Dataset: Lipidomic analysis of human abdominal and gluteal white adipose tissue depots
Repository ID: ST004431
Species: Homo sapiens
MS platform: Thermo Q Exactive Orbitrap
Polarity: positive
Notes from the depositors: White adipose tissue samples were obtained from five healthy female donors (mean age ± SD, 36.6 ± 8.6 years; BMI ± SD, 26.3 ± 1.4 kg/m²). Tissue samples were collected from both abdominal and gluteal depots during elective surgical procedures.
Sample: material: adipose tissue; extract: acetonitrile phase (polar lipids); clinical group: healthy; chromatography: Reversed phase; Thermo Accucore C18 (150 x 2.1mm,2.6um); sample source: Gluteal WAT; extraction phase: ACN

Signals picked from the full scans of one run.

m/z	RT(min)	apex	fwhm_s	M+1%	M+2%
878.5874	12.72	5.4e5	19	53	-
946.5752	12.72	1.8e5	16	-	-
772.5870	12.72	1.7e5	16	61	-
826.5736	12.72	1.4e5	19	-	-
895.5776	12.72	1.4e5	16	-	-
868.5570	12.72	1.2e5	16	-	-
521.6586	12.72	7.1e4	73	-	-
322.1864	12.72	6.1e4	49	-	-
689.5345	12.77	1.3e5	62	-	-
497.4254	12.77	6.2e4	22	-	-
798.5396	12.81	1.3e5	11	-	-
459.3033	12.81	6.8e4	130	-	-
647.3845	12.81	6.6e4	49	-	-
637.9705	12.81	5.9e4	14	-	-
922.2922	12.86	4.8e5	11	86	72
776.5575	12.86	2.3e5	16	61	-
356.9104	12.86	9.1e4	342	-	-
807.5667	12.90	2.1e5	13	-	-
799.6397	12.90	8.1e4	19	-	-
738.6232	12.90	7.5e4	13	-	-
277.2168	12.90	6.9e4	43	-	-
315.2538	12.90	6.3e4	49	-	-
300.2176	12.90	6.1e4	60	-	-
790.5347	12.94	5.8e5	13	46	-
815.6365	12.94	5.7e5	52	-	-
717.5650	12.94	3.3e5	19	-	-
849.6088	12.94	2.0e5	19	52	-
858.5224	12.94	1.9e5	13	-	-
945.7124	12.94	1.6e5	19	-	-
609.5944	12.94	1.3e5	11	-	-
796.5856	12.94	1.2e5	11	-	-
631.5769	12.94	1.2e5	11	-	-
526.3627	12.94	8.4e4	243	-	-
875.6250	12.99	1.7e5	16	-	-
712.6108	12.99	9.3e4	81	-	-
409.2726	12.99	5.7e4	41	-	-
341.2329	12.99	5.5e4	16	-	-
577.4819	13.04	9.5e4	11	-	-
714.5897	13.08	1.4e5	24	-	-
619.4922	13.08	1.4e5	19	-	-
371.1020	13.08	5.1e4	14	-	-
475.4158	13.12	4.3e5	14	-	-
419.3527	13.12	1.5e5	14	-	-
614.5361	13.12	1.3e5	19	-	-
531.4781	13.12	1.1e5	11	-	-
615.4877	13.12	6.2e4	30	-	-
360.1512	13.12	6.1e4	38	-	-
776.6173	13.17	1.9e5	24	54	-
802.5735	13.17	1.4e5	11	-	-
637.9712	13.17	5.5e4	16	-	-
640.3946	13.17	5.3e4	30	-	-
831.6968	13.22	2.5e5	19	54	-
801.6776	13.22	2.3e5	16	-	-
370.2957	13.22	5.7e4	25	-	-
301.9010	13.22	5.7e4	14	-	-
825.6891	13.26	1.8e5	25	48	-
408.2310	13.26	9.9e4	366	-	-
530.5161	13.26	9.1e4	11	-	-
306.8525	13.26	7.0e4	87	-	-
385.8738	13.26	6.5e4	197	-	-
457.2745	13.26	5.8e4	49	-	-
806.6073	13.31	1.1e5	11	-	-
290.8672	13.31	1.1e5	425	-	-
426.8429	13.31	8.3e4	441	-	-
285.2988	13.31	5.0e4	22	-	-
850.6713	13.35	1.1e5	30	61	-
358.8547	13.35	8.6e4	425	-	-
562.8195	13.35	5.4e4	25	-	-
986.7235	13.40	5.1e5	11	68	-
846.6242	13.40	3.4e5	16	57	-
868.6057	13.40	9.5e4	14	-	-
822.6381	13.40	9.1e4	16	-	-
312.2536	13.40	6.5e4	347	-	-
317.8863	13.45	7.7e4	326	-	-
626.8464	13.45	6.6e4	22	-	-
389.2551	13.45	6.2e4	38	-	-
439.8730	13.45	5.5e4	27	-	-
802.6339	13.49	2.7e5	25	51	-
596.6109	13.49	2.3e5	13	-	-
572.8489	13.49	7.9e4	321	-	-
638.5738	13.54	4.7e5	13	42	-
643.5292	13.54	4.2e5	13	45	-
603.5237	13.54	3.7e5	16	47	-
818.1907	13.54	1.5e5	16	76	74
698.5946	13.54	1.5e5	52	49	-
756.6366	13.54	1.3e5	41	-	-
374.0640	13.54	6.4e4	296	-	-
492.8856	13.54	6.2e4	35	-	-
464.8956	13.54	5.6e4	30	-	-
772.5452	13.58	1.6e5	433	40	-
299.2223	13.58	6.4e4	35	-	-
371.1022	13.58	5.1e4	38	-	-
1108.7755	13.62	2.2e5	11	71	-
662.5737	13.62	1.5e5	11	-	-
762.6561	13.62	1.3e5	19	-	-
339.2898	13.62	1.0e5	243	-	-
549.9192	13.62	6.6e4	16	-	-
270.2150	13.62	6.1e4	24	-	-
612.5580	13.67	5.8e5	16	45	-
780.5921	13.67	5.7e5	16	45	16
774.5413	13.67	3.4e5	14	45	-
962.7238	13.67	2.0e5	11	-	-
368.8836	13.67	1.8e5	510	-	-
826.6683	13.67	1.2e5	24	57	-
805.6814	13.67	1.1e5	19	-	-
301.9010	13.67	5.1e4	16	-	-
821.6529	13.72	4.1e5	24	54	-
795.6396	13.72	2.9e5	19	44	-
824.6551	13.72	1.6e5	49	-	-
591.4978	13.81	2.8e5	16	-	-
659.5232	13.81	1.2e5	49	-	-
655.5724	13.81	8.6e4	35	-	-
659.4837	13.81	8.4e4	315	-	-
270.3163	13.81	5.6e4	24	-	-
628.5529	13.85	4.4e5	27	45	-
633.5087	13.85	3.4e5	19	45	-
704.5546	13.85	8.9e4	22	-	-
796.6211	13.85	6.7e4	41	-	-
521.9936	13.85	6.2e4	19	-	-
553.3923	13.85	5.6e4	35	-	-
774.6338	13.90	2.7e5	22	62	-
996.3123	13.90	2.7e5	13	97	81
748.6226	13.90	2.5e5	27	49	-
941.7802	13.90	1.3e5	11	-	-
816.5705	13.90	8.9e4	530	-	-
363.2288	13.90	6.0e4	46	-	-
903.6563	13.94	3.0e5	19	53	-
756.5923	13.94	2.3e5	16	64	-
971.6453	13.94	1.1e5	16	-	-
865.7702	13.94	6.2e4	43	-	-
571.9329	13.94	5.9e4	121	-	-
550.4183	13.94	5.9e4	67	-	-
481.4744	13.99	2.6e5	11	-	-
389.2554	13.99	6.0e4	13	-	-
946.7228	14.03	5.0e5	16	57	-
646.6155	14.03	2.1e5	13	-	-
968.7038	14.03	1.9e5	11	-	-
668.5979	14.03	1.5e5	13	-	-
970.7291	14.08	4.0e5	13	62	29
726.6255	14.08	1.1e5	62	-	-
920.7137	14.12	1.8e5	11	-	-
797.6276	14.12	1.8e5	27	-	-
792.6726	14.12	1.4e5	22	-	-
561.1113	14.12	5.5e4	54	-	-
816.6492	14.16	3.2e5	30	47	-
654.5689	14.16	1.6e5	57	-	-
766.6568	14.21	1.5e5	24	59	-
356.3896	14.21	5.3e4	56	-	-
849.6830	14.30	1.0e5	27	-	-
615.9588	14.30	5.5e4	14	-	-
390.3224	14.30	5.3e4	43	-	-
521.9933	14.30	4.9e4	22	-	-
774.6035	14.35	1.4e5	19	65	-
272.9451	14.35	1.2e5	569	-	-
298.2464	14.35	5.7e4	137	-	-
877.6399	14.39	5.0e5	19	46	17
701.4110	14.39	2.2e5	16	43	-
945.6270	14.39	2.1e5	22	46	-
680.5836	14.39	1.7e5	16	-	-
685.5384	14.39	1.4e5	13	-	-
894.6309	14.39	1.4e5	24	-	-
740.6410	14.39	1.4e5	22	57	-
454.2936	14.39	1.2e5	1269	-	-
681.4215	14.39	1.1e5	19	-	-
791.6361	14.39	1.0e5	27	-	-
483.9826	14.39	9.6e4	280	-	-
971.6448	14.39	7.9e4	11	-	-
505.3914	14.39	7.2e4	67	-	-
457.2746	14.39	6.8e4	269	-	-
725.4701	14.39	6.7e4	43	-	-
409.2727	14.39	5.8e4	124	-	-
299.2224	14.39	5.7e4	325	-	-
620.6000	14.44	1.4e5	11	-	-
1013.6142	14.44	1.0e5	16	-	-
867.6100	14.44	8.4e4	13	-	-
365.1063	14.48	3.2e5	941	-	-
637.9714	14.48	7.0e4	35	-	-
372.0669	14.48	6.2e4	258	-	-
294.2412	14.48	6.1e4	97	-	-
817.7075	14.53	8.9e4	16	-	-
475.3110	14.53	6.4e4	375	-	-
531.4095	14.53	6.2e4	339	-	-
476.3085	14.53	5.5e4	46	-	-
782.5849	14.61	3.0e5	11	-	-
784.6684	14.61	2.6e5	13	-	-
787.5434	14.61	2.1e5	11	-	-
765.5578	14.61	1.9e5	11	-	-
806.6501	14.61	1.8e5	11	-	-
390.3227	14.61	5.2e4	13	-	-
285.3351	14.61	4.9e4	13	-	-
271.1900	14.61	4.7e4	38	-	-
878.7029	14.70	8.8e4	21	-	-
306.8525	14.70	5.2e4	38	-	-
402.3589	14.75	5.1e4	40	-	-
504.8613	14.79	1.0e5	409	-	-
483.3428	14.79	6.5e4	51	-	-
283.2271	14.79	5.0e4	30	-	-
532.8835	14.79	4.8e4	38	-	-
1072.3310	14.84	1.8e5	11	-	-
1070.3317	14.84	1.6e5	11	-	-
1136.8066	14.88	1.9e5	11	57	-
330.0093	14.88	5.8e4	38	-	-
459.3035	14.88	5.8e4	167	-	-
299.0626	14.93	7.9e4	11	-	-
746.5658	14.93	6.1e4	46	-	-
483.6481	14.97	1.0e5	340	-	-
876.8042	14.97	5.9e4	38	-	-
615.9592	14.97	5.3e4	32	-	-
341.2331	14.97	5.2e4	164	-	-
724.9683	15.02	7.6e4	215	-	-
854.7020	15.02	7.5e4	22	-	-
791.6919	15.02	7.4e4	11	-	-
638.6577	15.06	4.6e5	14	44	-
758.6075	15.06	1.3e5	22	67	-
631.5555	15.06	1.1e5	11	-	-
494.8314	15.06	6.7e4	280	-	-
439.1514	15.11	1.2e5	916	-	-
833.7124	15.11	7.0e4	16	-	-
252.0508	15.11	5.8e4	24	-	-
661.5399	15.16	1.5e5	32	42	-
891.6562	15.16	1.3e5	24	59	-
295.2126	15.16	5.4e4	32	-	-
852.6872	15.16	5.0e4	16	-	-
483.3430	15.20	6.4e4	183	-	-
619.5291	15.24	1.8e5	13	-	-
360.1513	15.24	6.5e4	156	-	-
453.8628	15.24	4.9e4	49	-	-
974.7531	15.29	1.8e5	13	61	-
549.9194	15.33	4.8e4	21	103	-
562.8196	15.33	4.7e4	51	-	-
648.6309	15.38	1.2e5	27	-	-
708.6156	15.42	1.6e5	24	49	-
713.5715	15.42	1.3e5	21	-	-
841.7211	15.42	9.7e4	35	-	-
593.9456	15.42	6.4e4	41	-	-
363.2289	15.42	5.7e4	24	-	-
576.5373	15.47	5.5e4	27	-	-
682.6002	15.51	3.1e5	19	46	-
537.5734	15.51	1.9e5	11	-	-
687.5555	15.55	1.8e5	16	45	-
559.5550	15.55	7.8e4	11	-	-
356.3895	15.55	5.1e4	56	-	-
252.0508	15.69	4.6e4	14	-	-
782.5853	15.74	3.9e5	11	40	-
787.5401	15.74	3.5e5	16	52	-
656.5843	15.74	2.2e5	22	42	-
661.5397	15.74	1.3e5	16	-	-
505.3915	15.74	5.0e4	59	-	-
648.6311	15.78	1.3e5	13	-	-
692.6571	15.78	9.0e4	11	-	-
644.5973	15.78	8.8e4	11	-	-
601.5241	15.78	5.3e4	48	-	-
905.6704	15.83	1.6e5	24	54	-
973.6588	15.83	8.3e4	16	-	-
698.5948	15.83	5.0e4	38	-	-
812.7016	15.87	1.2e5	16	-	-
550.4184	15.87	5.4e4	35	-	-
306.2433	15.92	6.0e4	271	-	-
470.3338	15.92	5.7e4	16	-	-
492.8859	15.92	4.8e4	24	-	-
532.8834	15.96	5.4e4	108	-	-
287.2225	15.96	5.3e4	62	-	-
637.9718	15.96	4.7e4	29	-	-
880.7617	16.10	5.9e4	30	-	-
825.7759	16.10	5.7e4	11	-	-
571.9327	16.10	5.0e4	19	-	-
270.3162	16.10	4.9e4	35	-	-
426.2194	16.10	4.5e4	41	-	-
829.7183	16.14	4.5e5	40	50	16
385.8738	16.14	5.4e4	75	-	-
476.3091	16.14	4.7e4	100	-	-
721.6130	16.19	2.0e5	13	-	-
270.2150	16.19	6.3e4	97	-	-
851.6998	16.19	5.3e4	13	-	-
478.1797	16.19	4.9e4	67	-	-
255.9787	16.19	4.5e4	81	-	-
363.2289	16.19	4.5e4	19	-	-
981.2819	16.23	4.9e5	11	91	54
980.2811	16.23	4.8e5	11	-	-
862.7522	16.32	5.5e4	107	-	-
893.8020	16.32	4.9e4	38	-	-
538.5403	16.32	4.7e4	62	-	-
476.9076	16.36	4.2e4	43	-	-
470.3337	16.41	5.9e4	43	-	-
767.6182	16.45	8.3e4	35	-	-
295.2126	16.45	5.4e4	131	-	-
670.5634	16.45	5.0e4	43	-	-
684.6152	16.50	1.5e5	43	54	-
689.5708	16.50	1.2e5	33	-	-
408.9197	16.50	7.7e4	644	-	-
736.6468	16.54	1.8e5	22	43	-
741.6026	16.54	1.4e5	27	47	-
839.7534	16.54	5.6e4	46	-	-
888.7667	16.54	4.2e4	16	-	-
710.6310	16.59	1.8e5	35	55	-
715.5866	16.59	1.5e5	27	49	-
340.3945	16.59	5.2e4	19	-	-
672.5264	16.59	4.2e4	19	-	-
647.5601	16.64	1.4e5	14	-	-
363.2288	16.64	4.0e4	22	-	-
541.4519	16.68	6.1e4	279	-	-
298.2464	16.73	4.7e4	24	-	-
762.6626	16.77	8.4e4	33	-	-
363.2942	16.77	5.6e4	70	-	-
601.4726	16.77	4.6e4	13	-	-
550.4184	16.77	4.1e4	27	-	-
409.2727	16.82	5.1e4	153	-	-
333.3353	16.86	4.7e4	67	-	-
906.8285	16.86	4.7e4	21	-	-
852.7989	16.86	4.6e4	16	-	-
270.3162	16.91	4.8e4	45	-	-
448.3518	16.91	4.3e4	19	-	-
565.6041	16.95	1.7e5	13	53	-
587.5859	16.95	8.8e4	13	-	-
615.9589	16.95	5.4e4	48	-	-
659.5162	16.95	4.6e4	54	-	-
699.7976	16.95	4.3e4	19	-	-
737.5760	17.04	1.9e5	13	-	-
650.6463	17.04	9.5e4	11	-	-
672.6284	17.04	8.1e4	13	-	-
724.6462	17.04	6.4e4	35	-	-
337.2167	17.04	4.6e4	35	-	-
1054.2999	17.08	4.6e5	11	87	94
732.6188	17.08	1.6e5	13	-	-
729.6020	17.08	6.0e4	16	-	-
629.5559	17.08	5.3e4	110	-	-
527.4054	17.08	5.2e4	51	-	-
264.9290	17.08	4.8e4	35	-	-
571.9330	17.13	5.3e4	27	-	-
502.4114	17.13	4.6e4	43	-	-
698.6300	17.17	6.1e4	38	-	-
283.2270	17.17	5.6e4	204	-	-
415.1069	17.17	5.3e4	69	-	-
750.6623	17.17	5.0e4	21	-	-
755.6195	17.17	5.0e4	24	-	-
582.8642	17.17	4.8e4	62	-	-
282.2799	17.22	4.9e4	32	-	-
319.2253	17.22	4.2e4	37	-	-
454.8669	17.31	4.7e4	32	-	-
478.1798	17.31	4.6e4	21	-	-
701.4110	17.31	4.1e4	27	-	-
427.2465	17.35	5.9e4	147	-	-
335.2214	17.35	4.8e4	21	-	-
298.2463	17.39	4.7e4	27	-	-
445.6373	17.44	6.5e4	43	-	-
743.6178	17.48	2.0e5	29	49	-
890.7821	17.48	9.0e4	326	57	-
895.7408	17.48	6.5e4	35	-	-
396.9078	17.48	6.2e4	297	-	-
601.5245	17.48	4.9e4	94	-	-
672.5269	17.48	4.6e4	56	-	-
576.5369	17.48	4.2e4	27	-	-
518.4335	17.48	4.1e4	21	-	-
790.6938	17.53	2.7e5	35	55	19
738.6623	17.53	2.3e5	29	51	-
795.6493	17.53	2.3e5	35	56	-
869.7235	17.53	5.7e4	27	-	-
880.7614	17.53	5.4e4	69	-	-
773.5478	17.53	5.3e4	83	-	-
688.5233	17.53	5.1e4	134	-	-
746.5652	17.53	4.4e4	45	-	-
717.6019	17.57	1.4e5	24	-	-
390.3227	17.57	4.6e4	51	-	-
764.6780	17.62	3.2e5	32	47	-
769.6335	17.62	2.5e5	35	48	-
712.6465	17.62	2.1e5	27	48	-
578.3752	17.62	7.6e4	142	-	-
294.2412	17.62	5.1e4	185	-	-
333.3353	17.62	4.9e4	19	-	-
269.1754	17.62	4.6e4	27	-	-
526.3627	17.66	5.3e4	32	-	-
740.6719	17.66	4.8e4	21	-	-
504.3216	17.66	4.8e4	50	-	-
825.7752	17.66	4.6e4	32	-	-
363.2940	17.66	4.5e4	32	-	-
821.6649	17.70	1.6e5	29	57	-
315.1791	17.70	4.5e4	24	-	-
842.7260	17.75	1.4e5	30	77	-
885.6743	17.75	1.1e5	11	-	-
307.1905	17.75	5.3e4	45	-	-
575.1267	17.75	5.1e4	40	-	-
847.6813	17.79	1.2e5	30	60	-
476.3080	17.79	5.0e4	19	-	-
371.8857	17.79	4.8e4	91	-	-
575.8489	17.79	4.6e4	61	-	-
578.0411	17.84	6.5e4	69	-	-
255.1961	17.84	4.8e4	37	-	-
834.2421	17.84	4.3e4	27	-	-
1128.3192	17.88	4.2e5	13	110	108
868.7417	17.88	1.0e5	16	-	-
726.6625	17.88	8.9e4	32	-	-
873.6964	17.88	8.9e4	16	85	-
731.6174	17.88	8.1e4	30	-	-
483.6482	17.88	6.8e4	37	-	-
445.6375	17.88	5.3e4	24	-	-
532.8833	17.88	4.8e4	56	-	-
429.8444	17.88	4.4e4	35	-	-
453.1671	17.93	5.0e4	14	-	-
753.6808	17.97	5.2e4	24	-	-
432.3329	17.97	4.9e4	43	-	-
